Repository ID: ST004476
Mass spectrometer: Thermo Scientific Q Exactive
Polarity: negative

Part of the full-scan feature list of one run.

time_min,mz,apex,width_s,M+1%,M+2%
1.34,194.906,1.7e6,44,-,-
1.34,118.005,1.1e6,48,5,-
1.35,172.958,1.4e6,44,-,-
1.35,135.971,1.1e6,52,-,-
1.47,180.088,5.7e6,33,6,1
1.77,134.047,7.9e6,35,-,-
1.89,98.949,2.8e6,11,-,-
1.92,473.282,1.4e6,12,31,-
1.93,265.148,2.3e6,9,-,-
1.96,339.200,1.4e6,9,21,-
1.97,311.169,3.0e6,9,18,2
1.97,325.184,2.9e6,8,19,5
1.99,172.991,2.1e6,10,7,5
1.99,297.153,1.2e6,8,18,4
2.00,483.169,1.3e6,9,27,4
2.03,865.502,4.4e6,8,55,21
2.04,305.215,1.6e6,8,-,-
2.04,291.200,5.9e6,8,-,-
2.06,277.184,1.5e7,8,14,4
2.06,213.964,3.5e6,10,8,9
2.06,292.203,9.5e5,8,-,-
2.09,106.041,1.2e6,1,-,-
2.09,291.614,1.0e6,5,33,-
2.11,286.622,1.9e6,5,33,-
2.11,292.622,1.3e6,6,33,-
2.14,126.905,3.9e6,21,-,-
2.15,279.614,3.0e6,6,30,-
2.16,303.109,1.3e6,6,32,-
2.16,278.606,1.1e6,5,29,-
2.18,248.080,1.3e6,5,3,-
2.26,769.502,2.3e6,5,45,15
2.26,365.342,1.8e6,5,27,4
2.26,246.008,1.6e6,5,9,5
2.26,294.601,1.3e6,7,33,-
2.27,327.233,4.6e7,5,24,2
2.28,295.609,1.1e7,6,31,-
2.28,332.267,1.7e6,5,12,-
2.28,311.295,1.2e6,5,24,-
2.28,592.225,9.9e5,4,31,-
2.28,119.017,2.0e6,31,4,-
2.28,153.981,1.7e6,5,-,-
2.28,73.029,1.1e6,53,-,-
2.29,331.264,7.1e6,5,-,-
2.29,309.280,1.7e6,5,22,-
2.29,322.184,1.1e6,6,22,-
2.30,303.233,6.3e7,5,22,2
2.30,329.248,1.5e7,5,24,3
2.31,307.264,3.0e6,5,-,-
2.31,269.139,1.7e6,5,18,-
2.31,283.264,1.9e8,5,20,2
2.31,301.217,1.9e7,5,21,-
2.31,305.248,6.5e6,5,23,-
2.32,248.023,1.9e7,5,9,4
2.32,141.017,1.5e6,2,-,-
2.32,73.029,1.2e6,2,-,-
2.32,281.248,5.4e7,5,19,-
2.32,343.285,3.0e6,5,23,7
2.33,110.976,2.0e6,8,-,-
2.33,89.024,1.6e6,3,-,-
2.33,235.170,9.4e5,5,27,-
2.34,279.233,5.4e7,5,19,-
2.34,269.248,2.5e6,5,21,-
2.34,73.029,1.3e6,3,-,-
2.34,341.269,1.1e6,5,21,-
2.34,388.155,1.2e6,8,29,-
2.34,316.257,9.8e5,5,14,-
2.34,539.504,9.8e5,3,45,-
2.35,277.217,1.7e6,5,18,-
2.35,511.472,1.0e6,3,36,-
2.35,255.233,2.9e8,5,18,1
2.35,287.611,5.0e6,7,32,-
2.35,282.153,1.3e6,5,23,-
2.36,315.254,5.3e6,5,-,-
2.36,447.134,4.0e6,4,20,4
2.36,146.966,2.8e6,15,-,-
2.36,286.603,1.2e6,6,32,-
2.36,253.217,6.2e6,5,19,-
2.36,241.217,2.3e6,5,14,-
2.37,106.041,1.7e6,2,-,-
2.38,294.619,1.1e6,5,35,-
2.39,288.619,7.6e6,6,30,-
2.39,299.201,2.1e6,5,-,-
2.40,227.201,7.2e6,5,14,1
2.40,73.029,1.3e6,10,-,-
2.40,297.243,1.3e6,7,21,-
2.41,195.139,9.6e5,4,15,-
2.42,695.311,3.4e6,7,39,8
2.42,192.082,1.5e6,11,-,-
2.44,185.075,1.4e6,10,-,-
2.44,253.123,1.0e6,5,18,-
2.45,199.170,4.3e6,5,13,-
2.45,244.137,2.8e6,5,12,4
2.45,242.122,1.8e6,5,14,6
2.46,129.056,1.8e6,6,7,-
2.47,269.212,1.1e6,5,-,-
2.48,233.154,1.8e6,8,-,-
2.49,165.041,2.9e6,10,-,-
2.50,297.118,1.0e6,9,-,-
2.51,205.160,1.9e7,6,15,1
2.51,265.181,1.5e6,6,19,-
2.51,343.170,1.4e6,6,26,-
2.52,461.249,3.5e6,5,47,-
2.52,296.617,3.2e6,9,4,-
2.52,106.041,1.9e6,1,-,-
2.53,138.020,9.9e5,8,-,-
2.54,89.024,1.6e6,12,-,-
2.54,171.139,2.9e6,6,11,-
2.54,106.041,1.5e6,1,-,-
2.55,313.078,4.5e6,5,-,-
2.55,119.017,2.2e6,13,6,-
2.55,271.228,9.5e5,6,21,-
2.56,78.919,1.0e7,2,-,-
2.56,420.296,4.9e6,6,22,3
2.56,270.618,1.1e6,6,36,-
2.56,155.108,1.0e6,4,-,-
2.56,284.267,6.8e6,7,10,-
2.57,301.166,1.2e6,6,19,-
2.57,83.025,9.5e5,2,-,-
2.57,417.322,2.0e8,6,26,-
2.57,403.306,4.1e6,7,-,-
2.57,420.329,1.2e6,5,-,-
2.57,211.134,1.2e6,6,21,-
2.58,283.264,3.3e7,7,-,-
2.58,361.187,2.3e6,5,23,8
2.58,417.047,9.8e5,3,23,-
2.58,357.301,2.7e6,6,26,-
2.58,73.029,1.5e6,7,-,-
2.59,157.123,7.7e6,5,12,-
2.59,155.002,4.7e6,64,-,-
2.59,556.276,1.9e6,6,19,-
2.59,299.080,1.4e6,6,-,-
2.59,401.291,1.3e6,6,29,-
2.59,179.038,1.0e6,47,-,-
2.59,417.596,9.5e5,6,29,-
2.59,419.328,7.7e6,6,-,-
2.59,437.227,4.7e6,5,26,102
2.59,393.279,2.3e6,6,27,43
2.59,415.306,2.1e6,6,23,-
2.59,487.400,1.3e6,4,38,-
2.60,255.233,1.2e8,8,18,1
2.60,239.059,5.6e7,6,-,-
2.60,80.917,2.0e7,3,-,-
2.60,78.919,1.7e7,5,-,-
2.60,375.275,1.0e7,8,18,4
2.60,409.195,7.6e6,5,22,95
2.60,240.058,6.9e6,6,-,-
2.60,241.056,5.1e6,6,-,-
2.60,389.544,4.2e6,3,29,-
2.60,192.049,1.4e6,4,11,-
2.60,413.290,1.1e6,6,36,-
2.60,372.275,1.0e6,6,-,-
2.60,389.291,1.0e9,7,23,4
2.60,223.028,1.7e7,6,3,11
2.60,392.265,7.8e6,9,16,-
2.60,555.272,6.1e6,6,-,-
2.60,373.259,3.6e6,6,20,-
2.60,333.091,3.0e6,5,-,-
2.60,224.027,2.5e6,6,10,-
2.60,367.243,2.4e6,6,-,-
2.61,389.537,5.0e6,7,24,-
2.61,389.038,3.7e6,6,-,-
2.61,248.997,3.2e6,5,13,-
2.61,376.270,2.1e6,7,20,-
2.61,659.546,1.9e6,5,53,-
2.61,366.250,1.7e6,6,-,-
2.61,329.270,8.8e6,7,22,4
2.62,512.268,9.1e6,5,29,4
2.62,389.050,4.0e6,6,23,-
2.62,202.090,3.7e6,5,-,-
2.62,159.030,3.3e6,6,-,-
2.62,240.064,1.3e6,6,-,-
2.62,365.246,8.2e6,6,-,-
2.62,189.004,1.3e6,5,-,-
2.62,163.076,9.7e5,5,-,-
2.63,116.929,1.2e6,31,-,-
2.63,141.017,2.0e6,20,-,-
2.63,106.041,1.7e6,1,-,-
2.64,389.531,2.3e6,4,35,-
2.64,227.201,1.3e6,7,-,-
2.64,265.075,1.1e6,23,-,-
2.65,498.289,2.2e6,5,28,-
2.65,743.473,2.1e6,5,50,15
2.65,449.173,9.8e5,6,-,-
2.65,361.259,1.2e7,6,21,3
2.65,78.919,1.0e7,4,-,-
2.65,413.196,7.6e6,6,28,-
2.65,143.108,3.0e6,6,-,-
2.65,507.272,1.7e6,6,32,-
2.65,803.494,1.4e6,5,52,22
2.65,493.123,1.2e6,6,-,-
2.65,149.061,1.0e6,3,-,-
2.66,431.301,3.7e6,6,32,-
2.66,279.123,3.1e6,6,18,-
2.66,119.017,2.7e6,20,-,-
2.66,457.187,2.5e6,6,29,-
2.67,495.120,1.0e6,6,-,-
2.68,473.217,7.5e7,6,28,5
2.68,461.348,1.8e6,5,-,-
2.68,476.192,1.7e6,5,28,-
2.68,73.029,1.5e6,1,-,-
